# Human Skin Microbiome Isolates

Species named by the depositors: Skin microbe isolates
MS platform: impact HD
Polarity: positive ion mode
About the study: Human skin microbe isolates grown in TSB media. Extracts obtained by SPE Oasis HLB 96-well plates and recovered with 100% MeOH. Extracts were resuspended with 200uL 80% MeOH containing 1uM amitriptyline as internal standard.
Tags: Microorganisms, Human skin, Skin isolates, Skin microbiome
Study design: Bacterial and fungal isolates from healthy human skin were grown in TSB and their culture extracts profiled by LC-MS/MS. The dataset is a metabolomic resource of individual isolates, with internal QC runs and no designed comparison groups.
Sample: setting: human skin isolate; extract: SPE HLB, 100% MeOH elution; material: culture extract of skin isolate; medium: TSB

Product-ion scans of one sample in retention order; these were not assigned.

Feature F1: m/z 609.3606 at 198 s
strong (>30%): 351.1935 266.0995 183.1295
medium (5-30%): 379.1895 352.1959 70.0325 263.1256 450.2650 136.0523 380.1914

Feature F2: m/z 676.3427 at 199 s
strong (>30%): 263.1252
medium (5-30%): 264.1287 226.1393 376.1614 217.1166 166.0647 120.0549 70.0322 181.0773 104.0245

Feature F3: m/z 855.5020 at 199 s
strong (>30%): 360.1835 397.2386 496.3100
medium (5-30%): 361.1863 263.1256 298.1641 855.5013 497.3138 197.1098 398.2406

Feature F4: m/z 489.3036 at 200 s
strong (>30%): 183.1296 120.0547 217.1165 211.1266 245.1133
medium (5-30%): 342.2292 70.0321 245.1714 184.1329 86.0657

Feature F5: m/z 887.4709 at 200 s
strong (>30%): 887.4699 480.2781 365.2107 337.2149
medium (5-30%): 481.2803 772.4077 261.1099 366.2125 627.3517 183.1299

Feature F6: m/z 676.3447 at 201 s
strong (>30%): 263.1252
medium (5-30%): 226.1386 264.1282 376.1605 189.0680 460.2867 375.1946 70.0324 488.2838 120.0543

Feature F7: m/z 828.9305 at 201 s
strong (>30%): 341.1725
medium (5-30%): 244.1141 673.3379 434.1978 342.1756 226.1021 526.2682 644.3386 674.3430 645.3430

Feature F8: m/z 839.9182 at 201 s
strong (>30%): 263.1257 341.1725 839.9158
medium (5-30%): 817.9210 818.4208 434.1973 226.1021 244.1149 264.1283 166.0657

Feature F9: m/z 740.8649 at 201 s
strong (>30%): 263.1258
medium (5-30%): 217.1165 264.1288 226.1392 233.0795 714.3832 166.0646 185.0721 245.1129 261.0771

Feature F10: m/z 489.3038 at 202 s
strong (>30%): 183.1296 120.0548 217.1155 245.1148 211.1259
medium (5-30%): 70.0324 342.2282 86.0665 184.1329 245.1699

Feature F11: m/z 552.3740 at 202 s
strong (>30%): 229.1385 211.1265 183.1295
medium (5-30%): 230.1418 70.0323 324.2177 212.1302 552.3732 86.0660 184.1331

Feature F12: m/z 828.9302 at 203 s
strong (>30%): 341.1729
medium (5-30%): 244.1144 342.1762 673.3392 434.1992 226.1022 526.2667 644.3400 674.3430 645.3454

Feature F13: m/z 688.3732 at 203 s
strong (>30%): 169.1127 437.1974 338.1254 409.2011
medium (5-30%): 116.0445 197.1097 438.2001 550.2863 410.2053 573.3119

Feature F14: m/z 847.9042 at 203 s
strong (>30%): 847.9022
medium (5-30%): 341.1722 664.3205 663.8154 226.1021 677.8116 209.0750 434.1978 839.3946 115.0599

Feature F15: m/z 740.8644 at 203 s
strong (>30%): 263.1248 351.1941 379.1895 478.2605 266.1000
medium (5-30%): 183.1301 217.1173 450.2648 352.1974 226.1384

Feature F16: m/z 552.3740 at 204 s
strong (>30%): 229.1388 211.1267 183.1295
medium (5-30%): 230.1416 70.0322 324.2183 212.1299 86.0659 552.3736 184.1332

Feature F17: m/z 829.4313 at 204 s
strong (>30%): 341.1729
medium (5-30%): 244.1143 673.3393 434.1978 342.1740 226.1028 526.2661 674.3445 645.3412 644.3409

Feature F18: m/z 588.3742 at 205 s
strong (>30%): 245.1134 217.1167 211.1269 183.1295 358.2035
medium (5-30%): 120.0546 588.3742 86.0659 471.2922 324.2181

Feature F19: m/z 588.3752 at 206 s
strong (>30%): 245.1136 217.1166 211.1265 183.1296 358.2038 120.0545
medium (5-30%): 86.0659 588.3742 324.2173 471.2928

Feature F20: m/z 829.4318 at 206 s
strong (>30%): 341.1723
medium (5-30%): 244.1145 673.3384 342.1753 434.1969 226.1021 526.2655 645.3448 644.3397 674.3430

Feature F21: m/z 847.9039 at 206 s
strong (>30%): 847.9031
medium (5-30%): 341.1720 663.8169 664.3190 677.8095 226.1020 209.0746 839.3911 839.8904 434.1962

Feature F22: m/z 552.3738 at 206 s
strong (>30%): 229.1389 211.1267 183.1293
medium (5-30%): 244.1132 70.0325 341.1719 226.1025 181.0777 209.0748 230.1411

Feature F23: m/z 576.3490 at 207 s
strong (>30%): 404.7195 231.1536 390.7219 405.2220 183.1292 86.0658 70.0329 342.1941
medium (5-30%): 391.2251 155.0591

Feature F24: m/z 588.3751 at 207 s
strong (>30%): 245.1135 217.1167 183.1295 211.1266 358.2033 120.0547
medium (5-30%): 86.0658 263.1258 246.1167 324.2184

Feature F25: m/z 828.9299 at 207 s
strong (>30%): 341.1724
medium (5-30%): 244.1144 673.3395 434.1984 342.1751 226.1021 674.3416 526.2687 645.3461 644.3408

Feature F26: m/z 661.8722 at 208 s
strong (>30%): 245.0979
medium (5-30%): 496.3090 397.2361 583.3219 298.1650 246.1011 455.2621 342.1728 360.1823 584.3239

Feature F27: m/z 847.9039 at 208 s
strong (>30%): 847.9020
medium (5-30%): 663.8124 341.1723 664.3135 209.0762 677.8145 263.1255 434.1967 784.3770 226.1013

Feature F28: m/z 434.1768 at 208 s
strong (>30%): 289.0598 334.0848 261.0627 335.0882 290.0667
medium (5-30%): 318.0632 263.0784 262.0701 403.1567 110.0429

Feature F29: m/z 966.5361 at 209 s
strong (>30%): 360.1833
medium (5-30%): 361.1868 508.2741 409.2022 263.1254 607.3447 509.2782
weak (<5%): 381.2070 480.2780 459.2560

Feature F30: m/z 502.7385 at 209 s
strong (>30%): 502.7379 429.2012 120.0550 407.1880 429.7035 407.6893
medium (5-30%): 420.1957 358.6599 480.7256 396.6957

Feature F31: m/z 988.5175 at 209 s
strong (>30%): 988.5176
medium (5-30%): 360.1832 960.4566 361.1864
weak (<5%): 961.4568 508.2760 263.1265 841.4501 409.2031 944.4822

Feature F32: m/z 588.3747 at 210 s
strong (>30%): 263.1256 211.1261 183.1297
medium (5-30%): 245.1128 70.0322 217.1159 264.1283 324.2185 86.0650 358.2039

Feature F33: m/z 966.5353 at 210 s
strong (>30%): 360.1831
medium (5-30%): 361.1863 508.2734 263.1252 409.2022 607.3442 381.2065 509.2773
weak (<5%): 480.2772 410.2051

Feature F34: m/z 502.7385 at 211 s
strong (>30%): 502.7382 429.2020 120.0545 407.1885 429.7038
medium (5-30%): 407.6905 420.1965 358.6584 480.7226 380.6717

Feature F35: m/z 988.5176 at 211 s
strong (>30%): 988.5175
medium (5-30%): 360.1831 960.4561 361.1866
weak (<5%): 508.2755 961.4541 944.4878 841.4417 409.2055 263.1264

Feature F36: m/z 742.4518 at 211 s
strong (>30%): 211.1265 441.3015 183.1297 155.0591 324.2185 231.1548 742.4517 512.2831 625.3706
medium (5-30%): 399.1956

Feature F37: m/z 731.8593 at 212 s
strong (>30%): 263.1254
medium (5-30%): 226.1380 264.1271 622.0292 217.1171 714.3813 166.0652 70.0329 340.1237 715.3849

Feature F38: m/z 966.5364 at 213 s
strong (>30%): 360.1835
medium (5-30%): 361.1864 508.2748 409.2026 263.1257 607.3439 509.2760 381.2045 459.2560
weak (<5%): 480.2803

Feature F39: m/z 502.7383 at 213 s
strong (>30%): 351.1928 302.1387 266.0995 120.0545 167.0602 183.1293 70.0321 379.1912 502.7396 429.1991

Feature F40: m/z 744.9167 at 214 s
strong (>30%): 229.1384 169.1124 437.1973 338.1252 409.2021
medium (5-30%): 197.1103 189.0672 441.3026 70.0321 550.2845

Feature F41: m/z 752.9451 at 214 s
strong (>30%): 360.1830 263.1256
medium (5-30%): 361.1860 264.1286
weak (<5%): 751.4379 638.3519 211.1258 308.1854 70.0323

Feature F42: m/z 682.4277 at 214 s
strong (>30%): 231.1546 185.1445 86.0662 229.1386 510.7978 211.1278 511.3042 441.3005 213.1419 183.1289

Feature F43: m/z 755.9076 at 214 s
strong (>30%): 360.1832 263.1254
medium (5-30%): 361.1862 755.9073 751.4379 264.1274
weak (<5%): 638.3497 362.1894

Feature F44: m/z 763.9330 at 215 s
strong (>30%): 360.1830 213.1063 707.8956 707.3931
medium (5-30%): 263.1257 361.1870 183.1302 211.1260 763.9321 708.3956

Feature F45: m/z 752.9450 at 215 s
strong (>30%): 360.1836 263.1253
medium (5-30%): 361.1862 264.1288 751.4368
weak (<5%): 638.3532 362.1882 195.0938

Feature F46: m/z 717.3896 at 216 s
strong (>30%): 245.0985 409.2015 583.3226 508.2724
medium (5-30%): 381.2050 584.3235 169.1125 310.1303 455.2620 410.2041

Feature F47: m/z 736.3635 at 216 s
strong (>30%): 736.3616 622.0312
medium (5-30%): 644.0101 377.0069 130.9766 148.9898 169.1129 263.1264 630.3166 409.2002

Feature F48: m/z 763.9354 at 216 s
strong (>30%): 360.1826 707.8939 707.3920
medium (5-30%): 183.1297 263.1246 213.1058 361.1861 211.1268 763.9337 708.3947

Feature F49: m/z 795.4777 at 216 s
strong (>30%): 231.1540 795.4744 280.1530 441.3018 326.1598 183.1293 393.2435 86.0660 211.1261 227.0868

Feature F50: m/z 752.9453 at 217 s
strong (>30%): 360.1832 263.1252
medium (5-30%): 361.1864 264.1287
weak (<5%): 638.3511 751.4390 195.0941

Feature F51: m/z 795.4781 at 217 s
strong (>30%): 231.1543 795.4772 211.1272 86.0654 441.3026 280.1531 209.0753 439.2507 183.1288 326.1606

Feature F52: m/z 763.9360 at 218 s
strong (>30%): 360.1827 707.3906 707.8953 263.1248 183.1299
medium (5-30%): 361.1838 708.3909 211.1270 763.9360 213.1057

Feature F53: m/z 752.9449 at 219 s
strong (>30%): 360.1834 263.1258
medium (5-30%): 361.1857 264.1281 751.4374
weak (<5%): 638.3519 70.0325 195.0936 197.1106 362.1890

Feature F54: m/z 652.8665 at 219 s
strong (>30%): 409.2017 508.2741 583.3210 169.1122 455.2590 381.2061 310.1283 116.0441 342.1719
medium (5-30%): 227.0863

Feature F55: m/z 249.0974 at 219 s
strong (>30%): 181.0299 95.0197 135.0195
medium (5-30%): 67.0202 153.0314 130.9769 148.9885 125.0336 107.0215 65.0054

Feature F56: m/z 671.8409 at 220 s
strong (>30%): 671.8395 623.8140 623.3125
medium (5-30%): 600.3069 624.3161 614.8034 600.8076 536.7771 536.2816 601.3021

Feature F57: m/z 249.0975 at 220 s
strong (>30%): 181.0292 95.0199 130.9762 135.0199
medium (5-30%): 67.0204 148.9888 153.0318 65.0042 79.0226 107.0229

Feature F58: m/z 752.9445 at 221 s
strong (>30%): 360.1835 263.1256
medium (5-30%): 361.1876 189.0664 264.1296 537.3015 70.0319
weak (<5%): 649.8098 120.0546 638.3533

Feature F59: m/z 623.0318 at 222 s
strong (>30%): 540.0039 623.0320 477.9857 558.0154
medium (5-30%): 393.9636 475.9898 455.9830 413.9710 331.9442 415.9665

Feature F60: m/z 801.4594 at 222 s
strong (>30%): 437.1981 169.1123 342.2300 409.2016 338.1252 183.1298
medium (5-30%): 211.1267 550.2855 438.2004 197.1094
